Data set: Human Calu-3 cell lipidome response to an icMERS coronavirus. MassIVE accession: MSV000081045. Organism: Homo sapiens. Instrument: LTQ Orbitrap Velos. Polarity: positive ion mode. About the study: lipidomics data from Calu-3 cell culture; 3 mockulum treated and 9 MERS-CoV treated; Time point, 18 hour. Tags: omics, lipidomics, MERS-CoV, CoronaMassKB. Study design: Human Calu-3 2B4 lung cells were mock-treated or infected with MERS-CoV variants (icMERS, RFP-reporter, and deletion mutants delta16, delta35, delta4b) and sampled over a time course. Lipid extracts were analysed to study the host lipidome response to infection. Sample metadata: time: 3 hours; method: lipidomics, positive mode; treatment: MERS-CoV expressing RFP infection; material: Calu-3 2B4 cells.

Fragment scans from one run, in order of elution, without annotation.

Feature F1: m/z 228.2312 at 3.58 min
75.041(4)
81.036(13)
95.117(8)
100.926(8)
111.066(21)
116.138(4)
116.954(14)
119.032(5)
123.095(21)
128.089(15)
144.003(7)
146.007(13)
164.983(9)
167.966(8)
169.190(19)
175.075(31)
182.042(37)
184.078(8)
185.102(10)
186.122(7)
187.945(4)
193.172(18)
196.135(39)
198.134(4)
200.216(27)
210.184(100)
213.032(7)

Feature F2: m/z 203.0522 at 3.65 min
116.052(3)
128.953(4)
150.041(3)
162.033(3)
170.970(2)
203.052(100)

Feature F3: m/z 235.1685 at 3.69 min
87.104(2)
96.998(2)
105.068(1)
114.992(1)
118.075(2)
119.099(1)
123.089(6)
128.895(4)
135.024(6)
137.069(2)
147.114(3)
148.033(2)
149.151(2)
161.004(3)
163.026(3)
173.175(2)
175.169(11)
175.912(1)
179.137(35)
191.199(5)
193.057(5)
199.163(1)
207.198(8)
215.964(2)
217.161(100)
217.771(5)

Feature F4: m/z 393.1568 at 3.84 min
132.134(6)
140.081(11)
149.123(13)
151.008(11)
156.047(9)
200.166(13)
228.083(8)
245.972(6)
263.077(7)
278.733(6)
281.238(9)
287.210(6)
305.226(6)
333.244(7)
334.076(8)
335.361(14)
337.070(76)
343.315(11)
347.256(7)
349.322(30)
357.167(9)
360.298(12)
361.267(22)
365.252(12)
371.239(8)
375.319(100)
376.386(47)
385.262(25)

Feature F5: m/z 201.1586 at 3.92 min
56.079(2)
58.056(7)
74.023(100)
84.061(1)
100.044(4)
102.110(14)
111.070(4)
112.126(3)
113.049(1)
114.140(1)
123.058(11)
127.088(1)
128.000(4)
129.009(2)
138.040(76)
141.124(1)
145.043(5)
153.165(5)
156.063(44)
157.155(6)
158.195(1)
159.998(5)
165.163(2)
168.100(22)
171.043(40)
173.192(8)
183.072(31)
184.150(24)

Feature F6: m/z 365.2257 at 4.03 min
113.069(6)
123.084(9)
168.982(7)
174.061(100)
185.070(12)
194.135(7)
203.162(6)
209.035(22)
210.041(7)
211.089(7)
218.232(6)
223.218(12)
232.198(21)
233.162(6)
251.071(14)
262.261(10)
292.089(8)
305.113(28)
306.370(11)
307.147(55)
308.306(14)
322.994(10)
329.865(23)
333.273(19)
347.351(57)
348.186(25)
356.180(9)
358.674(6)

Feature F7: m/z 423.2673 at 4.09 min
159.120(7)
210.027(26)
213.243(12)
234.088(7)
295.184(9)
297.952(9)
301.123(7)
304.144(8)
317.141(9)
323.360(11)
330.899(14)
333.200(13)
335.322(21)
338.007(20)
339.070(22)
347.292(33)
360.303(17)
363.221(15)
365.257(47)
380.995(10)
387.076(27)
397.284(14)
399.691(13)
404.736(37)
405.452(100)
406.204(16)
414.106(35)
414.834(76)

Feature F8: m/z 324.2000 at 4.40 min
107.908(37)
113.057(45)
117.845(38)
193.035(41)
232.112(37)
259.940(48)
263.965(34)
263.975(34)
265.137(50)
271.175(45)
287.281(35)
289.178(100)

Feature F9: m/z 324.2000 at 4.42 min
122.963(4)
170.133(5)
181.032(4)
183.054(6)
193.102(11)
207.061(3)
208.096(3)
210.073(6)
211.133(3)
237.168(4)
241.254(3)
250.975(12)
253.180(4)
263.206(3)
264.194(7)
265.083(4)
266.151(8)
271.234(5)
278.162(6)
279.233(4)
280.041(3)
282.115(5)
283.008(3)
288.186(5)
289.118(14)
292.128(4)
306.149(100)
307.155(32)

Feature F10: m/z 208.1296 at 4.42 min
190.122(14)
191.126(3)
208.130(100)

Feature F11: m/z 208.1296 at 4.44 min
81.012(2)
82.072(2)
90.044(10)
94.098(2)
109.999(1)
113.059(2)
114.132(1)
126.074(3)
134.176(1)
136.020(1)
140.097(4)
148.000(2)
149.039(4)
150.024(8)
161.024(4)
162.060(14)
164.120(5)
172.207(3)
176.020(10)
180.036(100)
190.117(67)
191.152(29)
191.819(1)

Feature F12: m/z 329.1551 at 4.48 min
95.044(2)
122.977(10)
136.179(2)
136.972(23)
137.971(5)
139.048(7)
165.042(3)
174.962(1)
176.988(1)
181.084(19)
183.052(24)
195.147(18)
197.050(55)
211.208(5)
220.153(2)
237.099(4)
239.053(6)
251.073(9)
253.020(10)
254.110(2)
255.143(100)
269.185(17)
271.295(2)
297.271(2)
299.253(3)
310.343(2)
311.211(13)
312.282(2)

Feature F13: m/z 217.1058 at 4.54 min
87.106(1)
110.995(9)
129.021(8)
142.083(1)
155.017(75)
157.052(5)
158.074(2)
161.041(6)
171.206(1)
173.025(100)
173.792(3)
175.154(4)
175.967(2)
182.150(2)
185.186(4)
189.091(4)
198.137(2)
199.027(90)
200.072(39)
200.880(1)

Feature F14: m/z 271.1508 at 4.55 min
92.875(1)
95.046(1)
102.091(1)
113.060(1)
123.042(2)
128.953(1)
135.117(1)
138.065(5)
139.073(13)
153.128(1)
155.045(1)
159.079(1)
163.173(1)
170.045(5)
173.860(1)
181.083(4)
183.062(10)
194.981(1)
197.082(1)
197.114(19)
199.132(2)
201.045(2)
215.046(2)
217.143(1)
239.101(3)
253.156(1)
271.150(100)

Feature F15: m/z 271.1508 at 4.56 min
95.055(5)
100.901(10)
113.063(20)
122.990(10)
131.029(5)
137.083(7)
138.096(19)
138.995(97)
140.111(7)
153.031(10)
155.112(10)
165.161(4)
170.136(11)
171.080(21)
181.115(13)
183.058(18)
197.067(100)
199.139(13)
211.173(12)
213.065(9)
215.135(6)
225.149(9)
227.149(7)
229.128(5)
239.198(22)
243.102(8)
253.127(71)
254.198(17)

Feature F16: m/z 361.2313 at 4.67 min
139.035(15)
154.990(13)
165.021(12)
170.047(17)
174.095(28)
183.950(10)
209.083(12)
211.016(16)
213.071(13)
215.103(18)
229.120(28)
240.967(20)
248.103(10)
256.140(21)
269.138(21)
271.007(10)
279.163(15)
285.149(13)
287.187(15)
301.082(23)
304.171(10)
315.038(13)
316.071(14)
325.137(10)
329.220(11)
343.168(100)
344.281(26)
352.699(16)

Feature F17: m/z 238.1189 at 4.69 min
98.133(2)
156.128(100)
161.062(2)
174.181(2)
180.080(30)
180.806(1)
192.128(1)
203.166(2)
220.184(11)
221.191(35)

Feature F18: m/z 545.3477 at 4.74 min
293.208(22)
327.086(17)
353.352(25)
364.248(14)
369.183(17)
371.272(24)
407.050(17)
413.152(15)
425.270(43)
443.199(12)
445.271(17)
447.158(22)
460.204(22)
461.080(14)
463.148(14)
482.264(26)
482.979(29)
485.377(55)
487.500(26)
499.557(21)
501.283(16)
502.123(35)
511.806(21)
526.350(13)
527.176(100)
527.893(49)
528.749(17)
536.682(40)

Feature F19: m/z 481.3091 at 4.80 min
122.997(21)
137.119(6)
141.078(5)
157.051(24)
179.168(6)
181.138(11)
213.202(6)
215.132(14)
293.323(5)
295.262(5)
353.378(13)
369.168(46)
374.763(6)
386.238(6)
387.346(36)
396.151(9)
405.308(100)
407.377(7)
421.269(9)
422.674(18)
423.339(44)
437.147(16)
446.404(5)
449.306(5)
463.187(56)
464.284(16)
465.371(7)
472.907(9)

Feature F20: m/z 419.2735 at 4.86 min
127.132(33)
148.896(10)
172.143(8)
195.143(10)
197.179(9)
211.117(10)
221.183(10)
249.213(9)
275.135(50)
291.831(12)
293.231(24)
319.007(20)
320.296(17)
327.228(10)
329.220(19)
334.273(24)
335.247(18)
343.267(9)
345.329(31)
359.204(21)
361.223(35)
363.310(29)
373.102(7)
374.303(15)
375.317(16)
384.234(20)
401.244(100)
402.194(22)

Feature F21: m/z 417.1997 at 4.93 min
165.190(16)
239.206(13)
253.071(16)
262.257(21)
271.163(11)
279.274(12)
302.181(13)
306.101(12)
311.370(16)
315.141(22)
316.114(11)
319.361(17)
329.179(83)
335.039(13)
341.978(16)
343.205(13)
355.138(19)
357.087(23)
358.405(23)
359.136(35)
361.239(19)
373.092(23)
375.195(16)
381.241(37)
382.307(15)
389.293(24)
399.300(100)
400.249(66)

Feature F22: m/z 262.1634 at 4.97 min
113.052(22)
115.053(7)
126.018(6)
137.106(4)
148.971(17)
151.154(4)
161.020(4)
162.086(5)
164.100(22)
171.097(9)
178.207(6)
180.200(5)
191.088(4)
199.115(6)
201.211(12)
204.258(5)
205.056(15)
220.136(5)
221.126(4)
226.212(11)
227.132(48)
231.147(6)
234.156(16)
235.184(9)
243.212(24)
244.162(52)
245.110(100)
246.894(5)

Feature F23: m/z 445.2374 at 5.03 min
123.036(7)
136.966(10)
139.061(5)
181.005(19)
195.006(69)
197.123(8)
235.154(6)
239.137(15)
253.054(59)
255.234(20)
295.193(5)
297.163(9)
311.137(27)
313.196(59)
325.236(7)
327.256(15)
341.046(7)
353.280(8)
355.238(5)
369.134(6)
371.257(89)
385.297(65)
387.201(13)
401.030(7)
427.300(26)
428.363(19)
429.104(100)
436.746(14)

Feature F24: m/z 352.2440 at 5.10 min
122.126(6)
123.035(6)
140.126(6)
144.009(6)
179.161(10)
180.063(5)
194.039(8)
221.144(11)
222.217(14)
224.208(11)
238.133(15)
238.977(5)
251.146(11)
261.225(6)
266.263(5)
273.263(5)
279.196(8)
280.238(10)
292.283(7)
294.258(15)
295.252(13)
305.799(17)
307.079(6)
308.262(10)
322.314(6)
334.210(100)
335.243(47)
336.064(8)

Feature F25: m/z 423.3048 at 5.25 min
93.971(32)
115.076(33)
128.953(72)
129.968(40)
155.873(42)
164.922(44)
204.136(32)
219.091(40)
276.142(40)
333.250(89)
349.162(39)
378.239(100)
381.042(38)

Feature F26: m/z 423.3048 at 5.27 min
141.075(7)
157.018(9)
179.032(10)
209.103(8)
213.023(11)
235.139(7)
253.100(8)
255.086(8)
292.249(7)
329.269(12)
333.336(14)
335.293(12)
337.295(15)
345.288(11)
347.205(100)
351.139(7)
363.183(31)
364.099(9)
365.300(80)
377.017(7)
378.223(41)
379.083(12)
387.204(12)
391.352(8)
392.878(6)
402.661(6)
405.231(58)
406.321(15)

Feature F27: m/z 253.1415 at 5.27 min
95.086(2)
107.085(2)
111.079(2)
113.059(8)
123.080(4)
125.095(4)
135.080(2)
137.096(4)
139.075(2)
140.106(3)
161.132(2)
165.089(3)
175.112(3)
177.091(2)
177.127(3)
179.069(2)
189.126(4)
193.122(3)
193.158(3)
195.100(14)
195.138(2)
196.169(5)
207.137(4)
217.121(4)
217.157(3)
235.131(9)
235.168(8)
253.141(100)

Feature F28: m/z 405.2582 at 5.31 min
162.940(11)
205.085(8)
225.083(13)
232.938(8)
235.261(10)
249.179(8)
254.169(10)
264.904(11)
268.195(10)
291.306(9)
292.172(13)
304.218(91)
318.320(8)
321.233(10)
333.228(13)
341.232(8)
342.167(18)
345.219(24)
347.334(31)
359.271(18)
360.118(100)
361.047(25)
362.178(16)
363.772(9)
369.199(18)
377.185(8)
387.288(94)
388.268(80)

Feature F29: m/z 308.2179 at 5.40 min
137.080(2)
170.050(3)
172.072(12)
179.083(2)
180.098(2)
184.100(2)
196.059(2)
198.240(2)
210.161(5)
222.046(2)
223.989(2)
235.065(1)
236.234(3)
238.216(2)
245.308(2)
248.151(3)
250.246(2)
251.138(3)
255.193(3)
264.258(2)
265.849(3)
267.001(2)
272.328(6)
273.208(23)
280.260(2)
290.191(92)
291.183(100)
292.110(2)

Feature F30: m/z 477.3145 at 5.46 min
137.043(8)
157.117(14)
211.153(11)
213.101(8)
251.185(21)
306.916(9)
309.309(10)
337.124(8)
343.273(9)
365.344(13)
371.345(14)
378.315(23)
383.421(19)
391.401(9)
392.311(15)
393.190(8)
401.206(16)
417.354(13)
419.406(31)
431.214(10)
433.227(7)
434.169(8)
442.275(13)
447.292(8)
459.335(100)
460.347(53)
468.671(29)
469.364(8)

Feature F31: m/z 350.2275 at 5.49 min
196.125(6)
205.155(4)
206.176(7)
210.160(7)
220.262(24)
224.125(20)
229.156(5)
234.129(11)
236.119(7)
249.238(4)
250.252(19)
252.189(5)
262.204(6)
265.030(11)
266.115(11)
268.871(6)
289.281(4)
290.158(5)
292.143(46)
293.204(8)
294.297(5)
296.370(4)
306.055(9)
314.347(7)
318.317(9)
322.305(4)
332.285(100)
333.307(13)

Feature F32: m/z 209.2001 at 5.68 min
87.043(2)
95.129(2)
97.006(2)
99.065(2)
107.031(1)
109.055(2)
113.072(6)
121.024(3)
123.022(27)
126.104(2)
127.110(4)
133.114(7)
135.009(9)
137.094(4)
139.023(5)
141.011(2)
147.085(2)
149.089(35)
151.085(9)
153.053(6)
163.008(13)
167.076(9)
167.946(4)
173.091(9)
177.153(3)
181.073(7)
191.098(100)
192.178(2)

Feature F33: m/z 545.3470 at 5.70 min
209.057(11)
239.089(15)
270.329(11)
295.130(20)
327.154(16)
337.351(11)
353.299(20)
363.394(12)
369.392(20)
371.258(12)
401.290(23)
413.295(11)
415.297(19)
427.247(14)
429.233(18)
433.333(13)
469.500(11)
471.347(28)
482.447(14)
484.561(11)
485.204(42)
486.254(13)
487.242(23)
500.202(18)
514.847(13)
527.357(100)
528.254(64)
536.640(37)

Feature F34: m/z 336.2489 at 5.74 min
85.099(4)
121.045(7)
130.971(4)
208.078(6)
214.119(5)
218.121(5)
221.061(4)
222.091(4)
223.081(8)
230.975(13)
235.127(5)
240.104(9)
243.239(6)
249.031(5)
252.137(11)
253.097(5)
259.112(9)
273.135(10)
276.119(17)
278.148(19)
279.095(6)
290.175(11)
300.065(6)
301.213(7)
304.256(4)
308.150(10)
318.157(100)
319.245(38)

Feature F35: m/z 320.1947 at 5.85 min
125.013(4)
215.194(4)
219.177(10)
220.249(5)
232.128(5)
234.824(5)
236.170(8)
237.106(32)
237.997(7)
246.184(10)
257.228(5)
262.292(9)
263.160(11)
264.116(33)
274.289(7)
275.321(5)
276.180(6)
277.154(6)
279.006(4)
284.207(4)
285.206(10)
288.071(6)
289.119(6)
292.229(9)
301.294(37)
302.213(100)
303.139(49)
304.003(7)

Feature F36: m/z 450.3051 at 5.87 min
113.049(5)
123.039(8)
155.055(5)
262.212(7)
265.183(7)
292.175(8)
335.272(6)
348.325(5)
349.040(4)
361.202(5)
365.179(7)
368.211(4)
369.205(5)
374.261(10)
387.423(6)
388.871(6)
390.271(17)
391.438(6)
392.309(100)
393.226(25)
394.159(21)
396.860(6)
412.292(6)
415.380(9)
432.335(62)
433.426(40)
441.651(9)
442.473(7)

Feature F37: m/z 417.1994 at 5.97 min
135.097(15)
165.174(9)
184.954(9)
202.961(10)
249.219(16)
251.173(9)
259.201(11)
262.113(10)
272.294(9)
274.976(14)
296.244(11)
311.216(15)
329.114(17)
332.141(30)
335.143(12)
341.249(12)
343.211(16)
357.186(26)
370.374(9)
371.247(8)
372.354(23)
373.178(31)
381.287(26)
385.127(23)
389.227(10)
399.249(100)
400.288(40)
409.030(11)

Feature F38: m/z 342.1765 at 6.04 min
81.113(8)
90.989(29)
92.106(6)
112.100(6)
138.027(6)
141.124(7)
171.156(6)
175.071(9)
188.033(6)
256.242(8)
258.135(14)
264.216(6)
268.187(7)
274.031(8)
279.205(17)
282.272(17)
284.137(16)
286.206(7)
289.193(11)
295.230(9)
296.234(9)
297.219(17)
304.271(8)
306.309(11)
307.250(20)
324.302(70)
325.237(100)
327.170(6)

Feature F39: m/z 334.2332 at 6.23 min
96.883(2)
109.136(2)
128.967(2)
148.974(3)
180.148(4)
183.104(3)
185.178(2)
199.087(3)
208.142(2)
224.235(5)
243.075(2)
246.166(3)
247.250(2)
248.309(3)
250.006(13)
251.114(5)
260.200(2)
261.100(2)
270.163(4)
277.194(3)
288.183(3)
290.194(7)
298.198(8)
299.332(2)
306.193(3)
307.329(3)
316.158(100)
317.213(23)

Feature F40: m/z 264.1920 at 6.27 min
149.059(2)
150.063(2)
165.069(1)
183.080(2)
184.083(1)
189.090(1)
190.083(1)
222.976(3)
232.133(1)
246.184(1)
247.168(1)
264.192(100)

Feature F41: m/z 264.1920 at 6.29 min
142.117(3)
149.100(11)
149.994(10)
152.132(4)
156.188(6)
163.176(4)
166.161(8)
167.070(3)
177.128(3)
180.183(5)
188.170(3)
190.058(10)
204.122(6)
205.120(4)
206.189(9)
207.167(8)
208.115(3)
218.192(4)
219.083(3)
220.212(3)
221.197(3)
222.200(9)
228.156(3)
229.187(10)
232.153(18)
236.188(13)
246.055(67)
247.127(100)

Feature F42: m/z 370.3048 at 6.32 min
98.045(7)
116.968(28)
128.953(13)
132.101(26)
153.199(7)
195.036(97)
233.731(9)
286.094(29)
303.333(8)
334.235(100)
340.004(39)
342.199(8)
344.733(8)
346.661(9)
355.655(9)

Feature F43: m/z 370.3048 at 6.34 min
137.063(7)
169.030(7)
182.982(7)
194.095(6)
195.032(19)
238.189(11)
239.113(6)
253.155(7)
255.110(13)
269.135(9)
282.339(7)
283.279(10)
285.061(9)
286.174(8)
295.209(15)
296.154(17)
307.280(6)
310.256(23)
311.046(13)
312.277(22)
313.125(6)
329.040(37)
332.323(13)
334.284(69)
335.241(11)
338.241(6)
352.244(100)
353.179(63)

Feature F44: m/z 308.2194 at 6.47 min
123.080(1)
125.095(1)
132.102(1)
137.095(1)
147.117(1)
151.112(1)
153.090(1)
155.106(1)
161.096(1)
163.112(1)
165.090(3)
170.117(1)
175.111(2)
179.106(3)
189.126(1)
191.106(1)
193.122(5)
207.138(2)
245.189(6)
249.183(1)
255.173(3)
263.199(5)
266.989(3)
273.184(15)
290.173(1)
290.210(6)
291.195(56)
308.219(100)

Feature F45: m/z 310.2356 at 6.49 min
95.085(5)
107.085(5)
109.101(5)
119.085(3)
121.101(5)
123.080(3)
125.096(5)
128.953(4)
133.101(5)
135.116(3)
137.096(3)
147.116(4)
149.095(3)
149.132(3)
163.111(4)
163.148(3)
167.105(4)
177.127(3)
187.147(3)
229.195(4)
247.205(13)
250.178(5)
257.189(7)
265.216(5)
275.200(41)
292.226(5)
293.210(57)
310.234(100)

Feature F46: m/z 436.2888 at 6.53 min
195.087(6)
249.230(3)
265.165(4)
277.289(5)
292.354(8)
321.198(5)
323.057(5)
325.035(3)
334.249(6)
335.153(5)
343.327(3)
350.992(7)
372.325(5)
373.348(27)
377.369(5)
378.358(22)
379.385(5)
392.353(39)
393.043(3)
400.352(13)
401.296(6)
402.436(3)
404.333(4)
406.270(12)
418.333(100)
419.351(51)
420.313(6)
427.894(7)

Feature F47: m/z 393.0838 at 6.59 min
292.221(16)
293.208(31)
333.239(1)
337.031(100)
337.835(1)
348.329(5)
374.286(1)
375.327(3)

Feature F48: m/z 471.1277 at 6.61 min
160.139(15)
194.936(23)
223.143(6)
297.223(12)
326.271(9)
339.241(12)
353.324(12)
354.195(9)
355.233(6)
372.274(6)
385.271(15)
386.227(13)
397.329(13)
408.079(7)
411.238(42)
411.997(14)
413.229(25)
426.380(10)
427.270(7)
428.115(11)
435.235(8)
436.468(9)
440.488(6)
443.282(11)
452.358(19)
453.395(100)
454.254(35)
462.411(13)

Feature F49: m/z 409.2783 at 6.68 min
97.015(2)
123.054(2)
194.077(2)
207.028(1)
237.220(3)
251.170(1)
277.299(3)
292.206(3)
293.168(3)
309.221(3)
310.269(3)
321.341(3)
325.333(2)
335.278(2)
336.200(1)
349.265(9)
350.200(3)
351.267(8)
352.231(2)
363.359(3)
364.239(2)
373.283(2)
374.288(4)
377.215(1)
381.234(3)
391.286(26)
392.265(100)
393.112(1)

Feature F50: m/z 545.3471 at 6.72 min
181.079(25)
195.025(36)
295.284(50)
325.162(29)
355.235(24)
369.307(52)
400.432(31)
411.253(26)
415.353(42)
425.354(47)
429.120(67)
459.436(40)
469.179(48)
471.404(35)
485.288(100)
486.455(26)
487.357(41)
492.684(27)
499.315(25)
500.741(61)
501.380(99)
503.273(31)
507.000(38)
513.248(45)
514.980(33)
517.605(48)
527.384(96)
528.449(83)

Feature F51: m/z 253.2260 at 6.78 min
59.062(2)
109.070(2)
111.065(4)
123.044(4)
125.018(3)
139.049(2)
149.140(3)
151.107(2)
153.147(3)
163.165(3)
171.119(4)
175.112(3)
177.142(3)
178.225(2)
179.226(4)
189.122(4)
193.050(12)
195.069(11)
196.182(3)
197.202(6)
199.200(2)
207.160(7)
211.048(10)
217.190(23)
218.207(4)
225.192(20)
235.191(100)
236.162(13)
